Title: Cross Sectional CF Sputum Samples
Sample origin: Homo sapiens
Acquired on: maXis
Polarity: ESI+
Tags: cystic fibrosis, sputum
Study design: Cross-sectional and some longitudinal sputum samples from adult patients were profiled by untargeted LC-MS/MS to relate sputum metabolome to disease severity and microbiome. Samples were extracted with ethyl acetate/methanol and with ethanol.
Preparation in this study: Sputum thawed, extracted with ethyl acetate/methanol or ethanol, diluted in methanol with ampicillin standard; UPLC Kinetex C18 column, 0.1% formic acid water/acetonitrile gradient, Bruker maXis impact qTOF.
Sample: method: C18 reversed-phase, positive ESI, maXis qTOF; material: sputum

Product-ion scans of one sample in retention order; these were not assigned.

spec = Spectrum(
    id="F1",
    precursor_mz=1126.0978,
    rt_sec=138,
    msms=[(129.0596,0.06),(139.9673,0.06),(140.1272,0.05),(146.0622,0.08),(147.0661,0.07),(170.0565,0.06),(188.0697,0.70),(189.0716,0.11),(205.0953,1.00),(206.1009,0.13),(227.0799,0.05),(359.1262,0.06),(367.1470,0.05),(430.2457,0.04),(447.2420,0.06),(468.2167,0.05),(469.1893,0.05),(491.2129,0.05),(499.2998,0.06),(522.2397,0.05),(527.2355,0.07),(549.2546,0.05),(584.2332,0.05),(591.2985,0.04),(613.2217,0.07),(622.3477,0.04),(645.2581,0.06),(679.3012,0.06),(689.1863,0.05),(690.2253,0.05),(728.3514,0.05),(802.2863,0.04),(860.4615,0.05),(922.0102,0.24),(922.1256,0.04),(923.0054,0.10)]
)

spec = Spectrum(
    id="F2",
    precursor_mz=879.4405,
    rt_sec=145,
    msms=[(155.0870,0.19),(201.2469,0.21),(227.1042,0.16),(248.1342,0.17),(262.2984,0.16),(297.1551,0.19),(309.1755,0.20),(310.0465,0.17),(332.1863,0.16),(341.1554,0.21),(345.1583,0.20),(361.2029,0.17),(362.8142,0.16),(390.1454,0.16),(404.1692,0.17),(412.1841,0.19),(427.1715,0.16),(430.2932,0.20),(458.1505,0.18),(471.2634,0.16),(472.2608,0.17),(478.1282,0.16),(489.3296,0.17),(490.1918,0.17),(508.2733,0.17),(512.2324,0.19),(514.1162,0.17),(519.2766,0.19),(525.2324,0.17),(527.2434,0.18),(528.6411,0.17),(568.3550,0.21),(626.2773,0.16),(628.2888,0.16),(630.3135,0.16),(879.4405,1.00)]
)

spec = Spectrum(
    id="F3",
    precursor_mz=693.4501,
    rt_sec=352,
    msms=[(74.0396,0.15),(129.0964,0.16),(130.0894,0.13),(132.9918,0.12),(144.1135,0.13),(147.0710,0.13),(214.1637,0.16),(225.9913,0.13),(236.1500,0.11),(242.0827,0.11),(244.0880,0.11),(252.1446,0.11),(264.0853,0.12),(278.1193,0.11),(295.2770,0.11),(297.2307,0.12),(310.2708,0.14),(321.1459,0.11),(337.1032,0.12),(339.1758,0.14),(341.2475,0.13),(346.1971,0.13),(375.9301,0.13),(379.1925,0.13),(415.1819,0.13),(419.2374,0.22),(485.2708,0.13),(506.8897,0.11),(508.3005,0.11),(537.2646,0.12),(560.4111,0.24),(570.2785,0.13),(631.4393,0.13),(675.4365,0.13),(676.4576,0.22),(693.4498,1.00)]
)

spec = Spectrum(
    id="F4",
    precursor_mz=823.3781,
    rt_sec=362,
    msms=[(120.0800,0.11),(140.0758,0.06),(146.9803,0.10),(167.1104,0.07),(184.0722,0.08),(198.0787,0.05),(215.1365,0.06),(240.1381,0.06),(242.1539,0.06),(260.1172,0.06),(270.0792,0.05),(285.2397,0.07),(286.7451,0.05),(300.1649,0.06),(369.7159,0.06),(399.3444,0.05),(400.7559,0.05),(409.1759,0.09),(409.2774,0.06),(410.1745,0.06),(422.7585,0.07),(430.8448,0.05),(431.2195,0.23),(431.2563,0.05),(435.9143,0.07),(437.1917,1.00),(438.1949,0.28),(438.2513,0.10),(439.1979,0.07),(485.7528,0.06),(490.2877,0.57),(492.3073,0.06),(537.8133,0.06),(548.4037,0.06),(561.3747,0.06),(581.2592,0.05)]
)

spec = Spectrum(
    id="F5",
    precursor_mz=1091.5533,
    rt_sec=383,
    msms=[(127.0420,0.07),(132.0831,0.08),(140.0686,0.08),(164.0102,0.07),(184.0748,0.15),(260.0475,0.11),(300.0682,0.08),(301.0918,0.08),(337.2715,0.30),(338.2762,0.07),(361.2715,1.00),(362.2780,0.23),(362.3129,0.11),(366.1313,0.08),(366.2910,0.07),(385.2725,0.32),(386.2762,0.12),(494.3241,0.21),(495.3209,0.10),(518.3348,0.08),(521.2718,0.08),(522.2780,0.24),(523.2896,0.08),(542.3495,0.08),(544.2629,0.10),(544.3479,0.11),(546.2801,0.44),(547.2839,0.09),(548.2889,0.11),(568.2643,0.13),(570.2880,0.19),(571.2765,0.10),(572.2833,0.07),(590.2379,0.10),(614.3356,0.08),(675.2875,0.08)]
)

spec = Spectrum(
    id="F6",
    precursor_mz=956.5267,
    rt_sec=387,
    msms=[(86.0986,0.07),(104.1213,0.05),(148.9841,0.04),(150.1973,0.04),(184.0719,0.16),(185.0741,0.05),(203.1777,0.04),(212.0973,0.04),(223.1017,0.04),(284.1655,0.04),(337.2712,0.09),(337.3148,0.06),(361.2732,0.08),(392.4381,0.06),(398.1730,0.04),(404.2173,0.04),(435.0055,0.04),(438.9616,0.04),(482.3167,0.04),(482.4196,0.04),(483.2461,0.24),(484.2492,0.06),(485.2514,0.05),(503.3778,0.04),(516.2732,0.05),(520.3420,0.23),(520.4189,0.05),(521.3506,0.06),(522.2722,0.05),(542.3201,1.00),(542.8312,0.04),(543.3232,0.19),(544.2703,0.10),(544.3240,0.13),(545.2887,0.04),(545.3251,0.04)]
)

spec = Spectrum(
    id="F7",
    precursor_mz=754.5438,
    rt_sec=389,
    msms=[(84.0849,0.10),(87.0587,0.11),(87.1010,0.10),(129.0990,0.20),(147.1337,0.09),(183.1133,0.09),(183.2129,0.09),(184.0737,0.21),(200.1283,0.09),(228.1961,0.09),(260.2010,0.30),(261.1923,0.15),(268.2279,0.16),(268.2591,0.10),(325.2917,0.10),(329.2583,0.09),(331.1946,0.09),(332.3315,0.09),(343.3218,0.10),(363.2869,0.20),(373.2724,0.09),(378.2385,0.09),(382.2689,0.62),(383.2696,0.26),(424.0059,0.09),(426.2849,0.09),(467.3622,0.18),(468.3624,0.24),(469.2850,0.11),(470.2847,0.10),(488.4157,0.09),(495.3550,0.19),(496.3504,0.15),(566.3199,0.10),(570.7581,0.09),(754.5444,1.00)]
)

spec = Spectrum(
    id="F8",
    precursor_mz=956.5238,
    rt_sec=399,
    msms=[(132.0831,0.08),(164.1731,0.08),(173.7850,0.09),(175.1031,0.07),(180.1214,0.08),(184.0726,0.40),(186.0733,0.10),(285.1044,0.07),(300.1645,0.06),(329.3374,0.10),(340.2784,0.07),(356.2180,0.09),(363.3028,0.06),(367.6618,0.06),(415.2382,0.08),(441.2592,0.08),(460.2451,0.08),(467.7785,0.08),(478.3384,0.07),(482.3364,0.06),(483.2488,0.09),(496.3372,1.00),(497.3446,0.24),(498.3560,0.08),(498.5100,0.06),(518.3331,0.07),(520.3478,0.07),(524.3215,0.06),(539.3120,0.06),(542.3205,0.45),(543.3168,0.15),(544.3533,0.09),(546.2822,0.07),(614.3600,0.07),(667.0677,0.06),(798.4291,0.07)]
)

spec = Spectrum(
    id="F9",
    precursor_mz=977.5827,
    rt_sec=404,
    msms=[(120.0799,0.05),(123.1247,0.06),(169.1570,0.05),(184.0738,0.26),(185.0794,0.05),(216.0647,0.06),(282.2754,0.06),(311.7222,0.07),(313.2726,0.31),(314.2787,0.08),(339.2917,0.28),(339.3846,0.05),(340.2985,0.06),(350.1773,0.06),(352.4091,0.06),(393.2398,0.13),(394.2400,0.06),(410.2187,0.06),(436.2814,0.33),(436.3290,0.08),(437.2857,0.14),(453.2707,0.05),(454.2905,1.00),(455.2950,0.19),(456.3088,0.06),(469.4918,0.05),(481.3114,0.06),(496.3385,0.69),(496.4501,0.08),(497.3425,0.25),(498.3463,0.06),(509.2781,0.06),(518.3145,0.09),(524.2935,0.09),(527.9562,0.06),(730.3715,0.07)]
)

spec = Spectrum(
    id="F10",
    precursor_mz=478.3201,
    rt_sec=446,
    msms=[(97.1056,0.06),(113.0982,0.07),(123.1181,0.05),(162.0912,0.05),(163.0163,0.05),(173.0966,0.05),(197.9918,0.06),(221.1286,0.07),(241.1248,0.05),(248.7500,0.06),(251.0566,0.05),(275.2029,0.05),(276.1270,0.05),(279.7560,0.05),(286.1326,0.06),(305.1378,0.06),(306.3043,0.06),(314.1802,0.05),(334.2368,0.08),(337.1009,0.05),(337.2820,0.07),(339.2892,0.05),(341.3002,0.14),(342.1514,0.05),(362.9394,0.05),(381.8230,0.05),(420.2641,0.05),(423.4615,0.05),(434.2567,0.05),(434.3217,0.05),(435.2552,0.07),(449.2726,0.06),(449.3557,0.05),(450.2706,0.05),(458.4061,0.07),(478.3210,1.00)]
)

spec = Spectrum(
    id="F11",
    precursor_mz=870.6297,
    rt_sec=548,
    msms=[(135.1162,0.13),(137.1316,0.11),(146.9817,0.13),(161.1160,0.16),(164.9919,0.13),(184.0733,1.00),(186.0762,0.16),(215.1773,0.11),(231.0881,0.13),(231.1546,0.12),(306.0101,0.12),(366.9155,0.10),(370.3544,0.12),(390.1968,0.12),(431.2162,0.11),(568.2202,0.11),(575.4887,0.11),(625.5170,0.10),(665.5888,0.22),(672.6045,0.12),(687.4302,0.12),(745.4864,0.14),(777.0391,0.11),(784.8889,0.13),(808.5842,0.22),(809.4550,0.14),(809.5546,0.16),(810.5587,0.14),(811.5691,0.17),(812.5805,0.27),(812.6375,0.16),(816.5775,0.11),(829.9554,0.12),(868.5334,0.10),(868.6177,0.31),(870.6403,0.13)]
)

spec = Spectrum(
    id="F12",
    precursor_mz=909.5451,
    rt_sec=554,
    msms=[(99.0824,0.23),(184.0750,0.35),(195.0132,0.14),(283.0198,0.46),(284.0210,0.14),(285.9952,0.13),(305.9796,0.27),(306.9777,0.12),(339.0225,0.12),(369.2386,0.17),(553.2610,0.13),(600.2721,0.14),(627.5422,0.16),(628.5422,0.42),(629.5427,0.26),(629.5963,0.16),(649.5190,0.13),(653.5682,0.14),(670.4210,0.12),(707.5042,0.30),(708.3210,0.13),(708.5032,0.14),(725.4962,0.12),(744.6060,0.15),(749.5037,0.12),(754.5845,0.12),(766.5754,1.00),(766.6370,0.17),(767.5809,0.38),(767.6682,0.13),(780.5441,0.13),(790.5024,0.14),(810.6214,0.15),(822.6077,0.13),(906.7470,0.15),(909.5505,0.15)]
)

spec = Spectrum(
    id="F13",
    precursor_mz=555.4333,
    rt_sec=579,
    msms=[(122.1056,0.11),(124.0861,0.14),(133.0904,0.12),(135.0792,0.12),(136.1046,0.11),(163.1113,0.33),(180.1373,0.16),(181.1174,0.12),(190.1208,0.55),(193.0442,0.11),(194.1174,0.11),(197.0815,0.33),(206.1154,0.27),(208.1009,0.12),(208.1329,0.44),(209.1115,0.10),(216.1020,0.14),(218.1247,0.10),(219.1219,0.18),(219.1437,0.12),(223.0617,0.14),(234.1111,0.32),(235.1167,0.12),(236.1258,0.89),(253.1318,0.14),(254.1366,1.00),(255.1372,0.17),(272.1478,0.18),(279.1878,0.11),(287.2266,0.12),(303.1756,0.11),(366.2712,0.11),(387.1595,0.11),(387.2260,0.11),(408.4691,0.12),(449.2800,0.11)]
)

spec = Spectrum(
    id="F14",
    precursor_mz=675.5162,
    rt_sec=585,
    msms=[(89.0599,0.02),(91.0558,0.02),(124.9979,0.02),(131.0685,0.02),(137.1596,0.03),(184.0719,0.19),(185.0759,0.02),(186.2172,0.02),(194.1201,0.02),(202.1392,0.02),(203.1863,0.02),(245.2136,0.02),(263.1880,0.02),(265.2592,0.02),(288.1775,0.02),(321.2360,0.09),(321.2866,0.02),(323.2392,0.02),(339.2775,0.03),(355.2800,0.02),(363.9552,0.02),(377.2672,0.06),(457.1813,0.02),(463.3054,0.02),(495.4350,0.02),(511.9779,0.02),(555.3900,0.02),(561.4178,0.04),(561.5112,0.02),(562.4113,0.02),(585.5276,0.02),(601.5029,0.02),(614.4986,0.02),(665.4727,0.02),(671.2801,0.02),(675.5167,1.00)]
)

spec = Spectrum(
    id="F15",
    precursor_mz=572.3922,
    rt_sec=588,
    msms=[(89.1127,0.07),(90.9062,0.06),(124.1529,0.06),(202.0804,0.07),(202.1210,0.31),(204.1300,0.07),(216.0944,0.07),(218.0041,0.07),(221.1283,0.10),(226.0755,0.06),(230.1259,0.06),(238.1374,0.10),(246.1521,0.08),(247.2105,0.06),(248.1276,0.33),(249.1285,0.11),(250.1340,0.07),(251.1361,0.06),(266.1389,0.25),(267.1407,0.08),(271.1164,0.06),(288.1255,0.23),(289.2219,0.07),(316.9922,0.06),(330.3422,0.06),(348.1352,0.10),(400.2439,0.22),(401.2439,0.08),(403.1661,0.07),(428.5175,0.07),(460.2095,0.06),(460.2694,0.23),(461.2747,0.07),(512.3722,0.27),(513.3785,0.09),(572.3914,1.00)]
)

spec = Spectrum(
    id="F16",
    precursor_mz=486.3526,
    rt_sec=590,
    msms=[(95.0887,0.17),(103.0451,0.17),(111.1177,0.17),(140.0405,0.14),(149.0569,0.21),(176.0647,0.12),(176.9918,0.15),(184.1775,0.23),(184.9039,0.15),(194.1395,0.16),(200.8637,0.17),(201.1258,0.17),(202.1251,0.19),(206.8953,0.11),(224.1185,0.14),(231.1304,0.12),(242.8473,0.16),(249.0512,0.13),(256.7265,0.19),(256.9336,0.20),(262.1010,0.21),(271.8691,0.17),(295.3488,0.15),(305.1300,0.24),(343.1598,0.15),(361.1899,0.62),(362.1938,0.12),(374.2290,0.28),(374.8795,0.05),(375.2342,0.17),(376.2307,0.11),(380.3524,0.12),(393.2223,0.13),(417.2592,0.12),(421.2514,0.16),(486.3570,1.00)]
)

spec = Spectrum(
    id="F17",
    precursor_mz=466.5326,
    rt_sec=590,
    msms=[(64.8986,0.11),(111.0485,0.08),(133.0904,0.11),(135.0099,0.11),(138.1438,0.06),(147.0132,0.12),(148.1174,0.12),(163.0748,0.11),(182.8902,0.08),(190.0865,0.14),(209.1891,0.13),(216.9305,0.10),(222.1147,0.12),(226.0391,0.10),(240.1227,0.20),(242.2842,0.11),(253.1019,0.16),(269.2500,0.12),(270.2850,0.09),(285.1886,0.14),(305.1066,0.09),(310.9785,0.11),(348.2011,0.10),(357.2021,0.11),(376.2539,0.09),(408.1598,0.08),(432.2735,0.08),(447.1883,0.07),(463.3696,0.13),(466.5319,1.00)]
)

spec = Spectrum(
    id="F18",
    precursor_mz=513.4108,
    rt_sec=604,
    msms=[(51.9084,0.14),(107.0854,0.14),(119.0886,0.15),(140.9027,0.10),(155.0772,0.18),(179.1749,0.09),(199.0028,0.11),(218.9582,0.13),(228.0429,0.13),(233.0715,0.13),(242.2249,0.10),(253.7664,0.06),(254.0039,0.08),(267.0525,0.10),(269.2401,0.13),(270.2685,0.15),(278.1390,0.06),(283.9008,0.09),(301.1642,0.06),(304.1765,0.12),(326.9141,0.07),(336.7563,0.13),(352.3082,0.07),(383.2420,0.10),(384.7340,0.06),(390.2122,0.12),(402.0818,0.06),(430.1844,0.11),(437.2098,0.10),(438.0041,0.11),(480.4828,0.10),(510.5751,0.14),(510.9705,0.08),(511.0334,0.10),(511.5683,0.14),(513.4088,1.00)]
)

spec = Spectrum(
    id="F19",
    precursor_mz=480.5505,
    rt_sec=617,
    msms=[(90.9745,0.05),(109.1008,0.04),(147.0256,0.05),(148.0349,0.08),(158.9635,0.05),(184.2292,0.05),(209.1178,0.06),(226.2190,0.04),(227.2128,0.09),(228.2718,0.05),(242.2777,0.08),(249.0643,0.06),(249.1020,0.05),(252.2589,0.08),(305.8787,0.05),(308.2893,0.04),(323.8170,0.08),(337.1040,0.18),(339.1730,0.05),(353.1493,0.07),(355.1657,0.07),(373.2915,0.05),(381.6648,0.05),(385.3398,0.04),(400.1600,0.05),(432.1795,0.06),(432.4543,0.04),(437.4356,0.05),(441.3234,0.04),(443.2967,0.05),(444.0421,0.07),(456.7319,0.04),(478.2167,0.04),(478.7733,0.07),(480.5486,1.00)]
)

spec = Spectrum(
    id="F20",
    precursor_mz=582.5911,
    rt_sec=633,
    msms=[(97.0448,0.14),(104.0118,0.12),(149.9975,0.11),(158.0195,0.15),(162.0430,0.12),(176.0619,0.13),(235.1004,0.12),(244.8430,0.15),(254.2827,0.14),(255.2790,0.14),(271.2628,0.13),(274.9521,0.11),(281.2927,0.22),(282.2770,1.00),(282.3147,0.12),(283.2794,0.20),(294.0789,0.13),(295.2664,0.11),(299.3031,0.68),(300.2974,0.11),(306.9807,0.11),(308.0509,0.12),(310.3294,0.15),(324.8934,0.13),(355.1495,0.12),(357.0815,0.13),(360.9951,0.12),(380.2434,0.12),(380.6738,0.14),(385.3423,0.11),(411.2980,0.12),(428.2033,0.11),(438.4491,0.12),(439.0737,0.14),(530.3060,0.14),(538.5181,0.12)]
)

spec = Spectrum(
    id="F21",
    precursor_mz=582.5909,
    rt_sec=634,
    msms=[(88.0760,0.12),(115.0219,0.12),(135.0054,0.08),(142.9396,0.13),(163.0039,0.11),(183.0652,0.14),(186.8881,0.13),(190.9071,0.11),(192.0239,0.10),(226.9549,0.10),(252.8809,0.10),(255.2860,0.09),(262.1734,0.09),(262.2474,0.09),(269.2438,0.09),(271.2766,0.10),(281.2967,0.21),(282.2763,1.00),(282.3326,0.12),(283.3255,0.09),(296.3324,0.09),(297.1249,0.10),(299.3088,0.21),(300.3119,0.19),(301.3029,0.12),(307.3090,0.13),(311.3226,0.11),(312.3055,0.14),(326.2824,0.09),(350.1778,0.10),(350.9371,0.10),(369.2004,0.09),(439.2206,0.08),(464.5220,0.11),(492.5458,0.23),(538.5239,0.09)]
)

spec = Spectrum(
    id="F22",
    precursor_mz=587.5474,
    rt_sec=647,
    msms=[(109.1069,0.07),(117.0928,0.06),(133.0836,0.07),(146.9146,0.06),(147.0109,0.05),(175.1324,0.09),(192.0652,0.06),(206.1357,0.07),(209.0802,0.07),(218.0768,0.07),(221.1378,0.07),(233.1752,0.09),(240.8474,0.07),(262.9594,0.06),(268.9992,0.06),(276.1341,0.06),(283.2886,0.05),(284.0133,0.06),(291.0670,0.06),(293.0544,0.09),(299.3014,0.08),(314.1667,0.08),(314.9106,0.06),(353.1414,0.06),(359.1514,0.06),(378.4246,0.08),(395.2398,0.07),(401.8116,0.06),(515.1861,0.05),(517.4220,0.08),(530.5041,0.07),(560.6078,0.07),(571.2291,0.06),(585.4850,0.06),(585.5363,0.06),(587.5456,1.00)]
)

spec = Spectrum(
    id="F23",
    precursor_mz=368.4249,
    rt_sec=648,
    msms=[(80.9486,0.09),(107.0919,0.11),(131.8346,0.07),(134.0211,0.13),(135.0033,0.12),(144.9264,0.13),(147.0159,0.11),(166.1562,0.13),(175.0300,0.12),(184.1967,0.12),(187.1574,0.10),(198.8548,0.12),(200.1492,0.08),(205.0129,0.08),(213.1116,0.11),(217.8542,0.05),(223.7917,0.06),(225.0992,0.12),(227.0989,0.09),(251.9968,0.13),(256.1223,0.11),(283.3291,0.08),(312.1512,0.11),(324.3266,0.12),(325.3211,0.06),(328.1670,0.10),(349.2079,0.05),(366.3720,0.08),(368.4281,1.00)]
)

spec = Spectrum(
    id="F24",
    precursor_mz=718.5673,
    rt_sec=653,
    msms=[(82.9457,0.12),(106.0612,0.14),(107.0832,0.11),(115.0769,0.17),(166.0837,0.12),(184.0726,1.00),(185.0806,0.12),(226.9481,0.11),(236.9965,0.11),(242.8405,0.14),(258.0080,0.11),(258.8484,0.12),(261.1660,0.11),(273.2601,0.11),(278.1883,0.12),(280.2711,0.12),(286.9759,0.14),(299.1456,0.11),(326.7626,0.13),(337.9607,0.12),(339.2873,0.19),(342.0625,0.13),(360.7870,0.11),(362.2535,0.13),(371.0808,0.17),(371.1689,0.13),(467.5028,0.15),(518.1122,0.11),(529.4954,0.11),(577.5063,0.25),(578.5163,0.20),(604.5295,0.12),(710.7545,0.11),(715.5344,0.11),(716.4897,0.11),(718.5765,0.19)]
)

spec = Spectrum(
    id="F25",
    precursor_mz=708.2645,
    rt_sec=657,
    msms=[(101.1052,0.10),(169.9314,0.07),(173.1155,0.06),(184.0750,0.13),(191.1052,0.07),(216.9135,0.07),(255.1434,0.07),(269.9982,0.06),(270.2367,0.07),(291.1624,0.06),(304.9755,0.07),(309.2871,0.07),(313.1778,0.06),(345.1004,0.06),(346.9568,0.07),(421.7954,0.08),(433.1274,0.11),(435.1137,0.06),(437.7435,0.06),(461.0544,0.06),(485.3334,0.07),(511.0530,0.07),(598.1416,0.07),(608.4319,0.06),(641.5034,0.09),(651.2091,0.12),(653.2119,0.11),(666.9727,0.11),(667.2394,1.00),(667.3142,0.07),(668.2399,0.32),(669.2313,0.30),(670.2291,0.14),(671.2214,0.09),(685.2487,0.08),(708.2572,0.08)]
)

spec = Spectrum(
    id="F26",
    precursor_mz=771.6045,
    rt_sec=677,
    msms=[(109.1048,0.07),(120.9629,0.06),(125.0070,0.07),(128.1492,0.07),(133.0947,0.07),(135.0021,0.08),(144.0517,0.06),(146.9850,0.07),(164.0057,0.11),(167.9803,0.06),(176.0623,0.09),(182.1250,0.07),(184.0742,1.00),(195.0041,0.22),(206.8970,0.06),(232.1291,0.08),(265.2596,0.08),(270.9721,0.07),(302.2144,0.06),(303.2023,0.07),(342.8730,0.10),(382.2082,0.07),(386.2295,0.06),(392.7853,0.06),(399.2097,0.06),(465.9755,0.06),(482.2894,0.08),(606.5439,0.08),(627.5339,0.06),(629.5232,0.06),(632.5426,0.07),(705.7468,0.07),(708.1835,0.06),(759.8743,0.06),(767.5637,0.07),(768.5656,0.07)]
)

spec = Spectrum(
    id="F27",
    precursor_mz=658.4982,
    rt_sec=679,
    msms=[(90.9779,0.10),(95.1235,0.10),(96.9253,0.12),(107.0936,0.16),(158.9579,0.10),(163.0035,0.10),(169.0896,0.10),(179.0684,0.10),(180.0726,0.11),(189.0514,0.10),(201.0184,0.14),(207.0688,0.18),(221.1343,0.12),(225.0755,1.00),(225.1120,0.17),(226.0784,0.10),(227.0974,0.09),(233.0350,0.15),(233.1139,0.12),(239.1499,0.13),(243.0792,0.10),(269.9906,0.12),(273.1913,0.11),(288.0995,0.10),(293.3021,0.10),(322.1223,0.09),(338.1970,0.11),(403.3820,0.09),(489.3090,0.13),(546.3813,0.16),(549.3358,0.14),(552.1707,0.11),(599.2676,0.10),(601.4435,0.13),(624.2440,0.11),(658.4970,0.28)]
)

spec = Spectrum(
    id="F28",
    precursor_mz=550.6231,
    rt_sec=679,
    msms=[(80.9466,0.19),(90.9779,0.14),(96.0505,0.14),(122.0307,0.15),(162.9933,0.21),(164.9151,0.18),(171.0234,0.14),(171.9997,0.15),(176.0632,0.21),(184.8874,0.14),(213.0071,0.19),(216.9155,0.15),(226.9423,0.17),(253.1111,0.15),(254.0417,0.15),(256.8185,0.13),(262.9874,0.17),(266.2797,0.15),(268.3110,0.14),(270.3075,0.17),(284.2859,0.13),(294.9829,0.18),(296.8809,0.15),(298.3447,0.13),(309.2802,0.13),(315.0579,0.17),(335.7682,0.13),(353.1890,0.14),(415.1895,0.14),(494.5612,0.13),(547.3931,0.15),(547.4349,0.16),(547.5419,0.16),(548.3376,0.14),(548.5378,0.13),(550.6211,1.00)]
)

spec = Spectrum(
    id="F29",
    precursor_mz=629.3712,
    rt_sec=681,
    msms=[(107.0855,0.14),(132.9895,0.11),(148.9357,0.16),(158.9683,0.10),(208.8846,0.11),(216.9335,0.14),(218.9171,0.11),(226.9428,0.16),(252.8747,0.11),(272.7944,0.12),(328.0692,0.12),(361.1581,0.14),(370.3240,0.14),(379.2368,0.14),(419.3077,0.14),(437.2769,0.14),(440.8925,0.12),(446.2810,0.11),(447.3105,0.12),(449.4278,0.11),(455.2920,0.11),(458.8195,0.14),(489.0049,0.10),(517.3810,0.11),(542.2853,0.11),(558.4730,0.20),(558.5029,0.17),(559.4930,0.14),(564.3886,0.15),(575.5033,0.11),(593.5839,0.11),(603.0414,0.14),(626.3628,0.11),(626.5532,0.13),(626.8107,0.13),(629.3717,1.00)]
)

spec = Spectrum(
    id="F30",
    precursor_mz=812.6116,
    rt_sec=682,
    msms=[(87.0436,0.11),(125.0024,0.11),(146.9843,0.15),(147.0157,0.09),(164.9946,0.09),(184.0743,1.00),(184.1182,0.12),(185.0824,0.10),(185.9923,0.10),(196.9082,0.10),(203.1213,0.09),(207.9982,0.15),(226.9458,0.09),(233.0233,0.09),(259.1307,0.09),(295.2635,0.10),(305.1346,0.10),(311.0138,0.13),(403.9300,0.09),(424.8867,0.09),(443.7439,0.09),(445.0891,0.14),(464.8902,0.09),(504.0297,0.09),(538.1132,0.09),(617.0641,0.09),(625.5147,0.09),(627.5276,0.13),(630.5428,0.09),(649.8733,0.13),(694.1811,0.10),(770.4758,0.09),(808.5699,0.11),(809.5836,0.14),(810.5934,0.10),(812.5997,0.10)]
)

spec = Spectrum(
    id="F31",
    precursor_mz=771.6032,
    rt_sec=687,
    msms=[(87.0196,0.09),(90.9764,0.12),(97.0021,0.12),(120.9694,0.15),(124.9972,0.10),(146.0102,0.10),(146.9798,0.12),(158.9811,0.09),(164.0092,0.26),(167.0389,0.10),(184.0745,1.00),(185.0758,0.21),(195.0052,0.24),(218.9266,0.10),(244.0545,0.10),(268.8464,0.10),(307.2362,0.11),(336.8085,0.11),(346.4052,0.11),(354.4057,0.11),(442.2343,0.09),(448.2915,0.09),(451.3440,0.09),(458.0542,0.11),(463.2242,0.12),(568.5439,0.09),(605.5593,0.20),(606.5821,0.11),(627.5364,0.12),(629.4981,0.10),(632.5616,0.18),(646.5355,0.22),(655.4865,0.10),(715.4400,0.10),(725.5226,0.15),(768.5684,0.11)]
)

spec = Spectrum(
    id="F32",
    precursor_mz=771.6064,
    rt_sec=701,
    msms=[(86.0937,0.09),(87.9789,0.11),(111.0820,0.10),(121.0622,0.10),(135.1138,0.10),(146.9808,0.16),(147.0119,0.13),(150.0975,0.11),(164.0105,0.16),(184.0722,1.00),(184.1127,0.09),(185.0768,0.25),(208.8873,0.09),(233.1779,0.10),(239.0887,0.10),(245.9706,0.09),(247.2349,0.10),(255.0125,0.10),(279.2708,0.09),(298.0182,0.10),(298.8024,0.09),(307.0787,0.11),(307.9849,0.10),(339.2783,0.11),(389.8551,0.10),(400.8631,0.09),(442.0324,0.09),(449.7688,0.10),(457.3342,0.11),(515.8533,0.09),(563.4818,0.09),(708.5306,0.10),(725.4924,0.15),(731.4839,0.18),(769.4822,0.14),(769.5506,0.14)]
)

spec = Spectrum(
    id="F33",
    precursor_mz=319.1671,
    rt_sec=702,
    msms=[(80.9468,0.07),(82.9442,0.08),(107.0651,0.09),(108.9119,0.12),(124.1041,0.09),(135.0009,0.11),(155.0602,0.09),(165.9230,0.11),(176.0810,0.10),(183.1217,0.09),(184.8907,0.08),(209.0917,0.12),(211.1030,0.09),(212.1296,0.11),(213.1128,0.25),(215.1047,0.10),(217.1270,0.10),(236.1085,0.14),(237.1089,0.20),(237.7846,0.05),(238.1188,0.11),(238.1802,0.10),(239.1199,0.14),(246.2611,0.05),(251.1264,0.09),(258.1303,0.06),(260.0983,0.07),(261.1284,0.10),(274.0306,0.11),(278.0932,0.12),(278.1345,0.23),(302.1365,0.12),(319.1626,1.00)]
)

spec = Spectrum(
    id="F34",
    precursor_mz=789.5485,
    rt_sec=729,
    msms=[(99.0763,0.13),(118.9953,0.12),(138.8830,0.12),(146.0962,0.17),(171.1198,0.14),(184.0723,1.00),(185.0792,0.38),(186.0734,0.14),(188.0718,0.15),(206.8952,0.14),(206.9810,0.14),(226.9515,0.18),(265.2526,0.12),(279.0840,0.27),(309.1826,0.13),(314.8535,0.13),(325.1015,0.14),(340.8875,0.12),(342.7657,0.13),(352.2909,0.13),(391.0098,0.14),(398.9905,0.12),(430.0319,0.12),(470.2025,0.13),(518.8283,0.12),(600.1639,0.13),(604.5264,0.12),(605.5650,0.12),(606.5591,0.19),(645.5216,0.13),(653.3486,0.14),(677.4313,0.13),(689.6937,0.12),(729.5225,0.13),(786.5762,0.26),(789.5411,0.54)]
)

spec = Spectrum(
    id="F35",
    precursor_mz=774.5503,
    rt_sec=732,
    msms=[(86.0984,0.11),(120.9661,0.13),(135.0007,0.11),(164.1097,0.12),(166.0919,0.11),(176.0675,0.13),(177.1122,0.11),(184.0729,1.00),(184.1196,0.16),(185.0731,0.21),(186.0810,0.11),(213.1411,0.11),(216.9178,0.18),(226.9540,0.22),(271.0080,0.11),(280.9579,0.12),(288.9544,0.12),(310.0225,0.15),(312.1157,0.12),(324.9980,0.12),(339.2875,0.15),(348.9362,0.10),(363.2769,0.11),(374.8327,0.11),(394.7576,0.11),(410.8474,0.11),(431.8648,0.11),(444.9676,0.10),(570.9011,0.13),(631.5638,0.11),(632.5774,0.15),(721.4705,0.12),(727.4900,0.10),(732.5032,0.21),(772.5222,0.16),(774.5453,0.11)]
)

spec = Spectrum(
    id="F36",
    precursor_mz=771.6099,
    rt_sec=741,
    msms=[(80.9485,0.09),(96.0858,0.09),(100.0662,0.10),(120.9670,0.14),(133.0858,0.10),(135.0030,0.14),(140.8509,0.08),(146.9811,0.10),(158.9627,0.20),(164.0063,0.13),(184.0721,1.00),(185.0757,0.13),(185.9855,0.11),(226.9577,0.13),(252.0909,0.08),(254.0516,0.11),(268.8490,0.11),(270.9796,0.08),(282.9873,0.10),(288.9373,0.09),(305.9441,0.11),(307.2947,0.08),(312.0522,0.10),(314.0148,0.09),(332.7231,0.12),(340.2824,0.08),(361.2675,0.08),(411.0526,0.11),(485.2578,0.08),(577.5746,0.08),(611.5258,0.15),(708.4922,0.09),(726.5035,0.08),(767.4931,0.09),(768.5527,0.11),(771.6072,0.13)]
)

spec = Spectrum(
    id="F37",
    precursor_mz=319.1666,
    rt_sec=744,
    msms=[(72.9931,0.09),(79.9394,0.16),(91.0502,0.16),(135.0100,0.17),(145.1656,0.12),(167.0669,0.12),(167.1337,0.12),(171.0759,0.11),(212.0600,0.09),(213.1150,0.23),(213.9981,0.10),(214.1174,0.09),(217.1093,0.07),(219.0763,0.09),(224.1485,0.06),(226.1888,0.10),(236.1039,0.07),(237.1167,0.11),(238.1064,0.13),(252.1670,0.09),(254.1311,0.08),(261.0865,0.10),(261.1180,0.14),(262.1573,0.08),(266.1669,0.10),(271.1947,0.08),(275.1289,0.18),(276.1208,0.09),(277.1359,0.08),(278.1511,0.10),(279.1483,0.10),(287.1292,0.09),(298.0611,0.15),(316.3267,0.12),(319.1639,1.00)]
)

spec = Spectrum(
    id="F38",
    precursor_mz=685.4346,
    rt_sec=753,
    msms=[(115.0835,0.02),(162.8260,0.03),(164.8336,0.02),(174.0447,0.03),(175.0743,0.03),(184.0738,0.03),(206.8981,0.03),(216.9185,0.02),(217.1149,0.02),(218.9187,0.03),(226.9477,0.04),(232.8926,0.03),(233.0193,0.03),(239.1532,0.03),(244.8463,0.02),(281.2943,0.03),(302.7326,0.02),(354.8913,0.03),(355.0616,0.03),(383.1374,0.03),(390.8567,0.02),(413.7451,0.03),(496.2686,0.07),(497.2695,0.04),(553.3352,0.04),(559.8259,0.03),(595.0275,0.03),(608.3973,0.04),(609.4034,0.03),(611.3929,0.03),(618.5162,0.03),(664.4318,0.04),(665.4554,0.04),(666.4736,0.07),(683.4261,0.03),(685.4343,1.00)]
)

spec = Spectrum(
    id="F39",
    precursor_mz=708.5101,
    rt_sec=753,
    msms=[(136.1092,0.13),(140.0546,0.13),(157.9846,0.15),(164.0204,0.17),(170.1616,0.16),(184.0749,0.16),(200.9454,0.14),(224.8899,0.16),(226.9514,0.14),(234.1016,0.13),(243.9637,0.13),(266.1308,0.14),(284.2627,0.20),(288.9473,0.15),(298.3112,0.15),(299.9857,0.16),(381.8619,0.17),(383.1371,0.14),(439.2082,0.13),(495.2703,0.61),(518.3033,0.13),(551.3282,0.66),(552.3282,0.36),(553.0826,0.15),(553.3337,0.19),(557.1480,0.16),(607.3860,1.00),(608.3916,0.42),(609.3837,0.30),(635.8107,0.15),(643.7300,0.14),(663.4556,0.57),(664.4601,0.38),(704.5165,0.14),(705.4237,0.14),(705.4954,0.21)]
)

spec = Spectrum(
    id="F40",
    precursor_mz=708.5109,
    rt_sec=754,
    msms=[(65.0653,0.13),(96.9216,0.10),(104.0240,0.15),(112.0859,0.14),(145.0842,0.10),(203.0250,0.11),(210.0412,0.12),(216.9189,0.11),(218.9164,0.14),(219.9215,0.10),(226.9519,0.13),(289.1234,0.12),(296.9911,0.11),(298.9642,0.10),(301.0132,0.10),(320.8078,0.12),(320.9325,0.10),(366.1013,0.10),(383.1370,0.10),(439.1968,0.20),(439.2745,0.12),(447.0046,0.13),(495.2667,0.26),(496.2627,0.19),(496.3428,0.15),(507.0155,0.10),(551.3264,1.00),(552.3279,0.32),(607.3877,0.70),(608.3893,0.56),(609.3846,0.11),(629.5810,0.12),(640.5068,0.11),(663.4533,0.93),(664.4556,0.46),(665.4718,0.12)]
)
